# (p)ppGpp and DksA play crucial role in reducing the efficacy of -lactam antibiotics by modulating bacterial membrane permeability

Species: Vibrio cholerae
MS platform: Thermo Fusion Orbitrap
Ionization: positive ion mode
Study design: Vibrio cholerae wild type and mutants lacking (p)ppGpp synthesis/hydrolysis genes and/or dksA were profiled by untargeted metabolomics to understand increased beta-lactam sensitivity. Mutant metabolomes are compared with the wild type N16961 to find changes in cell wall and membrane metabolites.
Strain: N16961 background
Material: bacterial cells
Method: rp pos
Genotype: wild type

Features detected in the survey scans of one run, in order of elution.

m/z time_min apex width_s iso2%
248.967 3.69 6.8e3 25 -
111.044 3.72 2.1e4 323 -
256.079 3.72 1.8e4 28 -
83.049 3.72 6.4e3 12 -
323.099 3.78 1.3e4 16 -
161.117 3.78 7.2e3 14 -
141.091 3.81 2.7e4 23 -
72.045 3.81 2.1e4 337 -
305.269 3.81 9.6e3 134 -
203.107 3.81 9.3e3 53 -
316.133 3.81 9.0e3 143 -
194.147 3.81 8.6e3 166 -
104.034 3.81 7.6e3 19 -
169.159 3.84 2.0e4 477 -
211.133 3.84 8.3e3 56 -
280.097 3.84 7.1e3 21 -
201.185 3.84 6.7e3 23 -
314.091 3.87 2.2e4 11 -
131.070 3.87 1.9e4 37 -
117.102 3.87 8.5e3 76 -
392.288 3.87 7.7e3 106 -
159.013 3.87 7.5e3 9 -
119.070 3.87 7.4e3 23 -
267.232 3.87 7.3e3 14 -
139.139 3.87 7.0e3 83 -
270.085 3.90 4.7e4 7 -
171.063 3.90 2.3e4 7 -
135.982 3.90 6.5e3 21 -
112.084 3.90 6.2e3 18 -
346.055 3.93 1.7e4 34 -
238.079 3.93 9.1e3 94 -
243.232 3.93 7.0e3 23 -
526.641 3.96 2.4e4 12 -
225.184 3.96 1.1e4 76 -
239.237 3.96 7.6e3 16 -
252.189 3.96 7.2e3 28 -
198.037 3.99 1.9e4 30 -
152.017 3.99 1.5e4 473 -
81.045 3.99 7.7e3 23 -
223.097 3.99 7.5e3 18 -
180.102 4.01 1.3e4 19 -
241.954 4.01 1.2e4 189 -
307.112 4.01 9.7e3 21 -
175.036 4.01 9.2e3 19 -
80.948 4.01 8.8e3 12 -
203.128 4.01 8.7e3 94 -
455.407 4.01 8.6e3 23 -
172.141 4.01 8.1e3 41 -
608.089 4.01 6.4e3 12 -
268.104 4.04 3.6e4 7 -
276.119 4.04 3.3e4 14 -
173.117 4.04 2.5e4 452 -
120.981 4.04 1.9e4 19 -
362.139 4.04 7.1e3 9 -
154.965 4.04 6.5e3 12 -
163.075 4.04 5.9e3 11 -
151.097 4.07 2.7e4 62 -
147.014 4.07 2.1e4 246 -
150.113 4.07 8.8e3 35 -
255.196 4.07 8.4e3 178 -
173.078 4.10 3.7e4 7 -
129.055 4.10 1.6e4 48 -
176.055 4.10 1.4e4 33 -
208.178 4.10 8.0e3 53 -
112.076 4.10 7.7e3 27 -
142.167 4.10 7.0e3 44 -
278.183 4.10 6.6e3 21 -
334.161 4.13 3.6e4 9 -
498.139 4.13 9.6e3 7 -
189.123 4.16 1.4e4 12 -
227.064 4.16 1.3e4 27 -
502.110 4.16 1.2e4 9 -
127.979 4.19 1.0e4 233 -
237.185 4.19 9.4e3 16 -
193.122 4.19 8.9e3 14 -
167.055 4.19 8.4e3 26 -
226.098 4.19 6.1e3 14 -
356.120 4.22 4.2e4 28 -
141.091 4.22 2.8e4 12 -
486.063 4.22 1.7e4 7 -
222.112 4.22 9.5e3 32 -
183.038 4.22 9.5e3 25 -
227.164 4.22 9.0e3 21 -
111.055 4.22 7.4e3 26 -
161.117 4.22 7.0e3 11 -
165.164 4.22 6.7e3 18 -
247.092 4.22 6.6e3 11 -
192.979 4.22 5.8e3 7 -
520.139 4.25 1.2e4 468 -
201.112 4.25 8.3e3 30 -
88.969 4.28 7.5e3 44 -
205.082 4.31 9.9e3 23 -
208.133 4.34 2.0e4 25 -
351.041 4.34 1.3e4 14 -
357.250 4.34 1.2e4 9 -
257.211 4.34 7.3e3 23 -
619.660 4.37 4.7e4 9 -
616.652 4.37 4.6e4 7 -
635.628 4.37 3.1e4 5 -
627.643 4.37 2.8e4 9 -
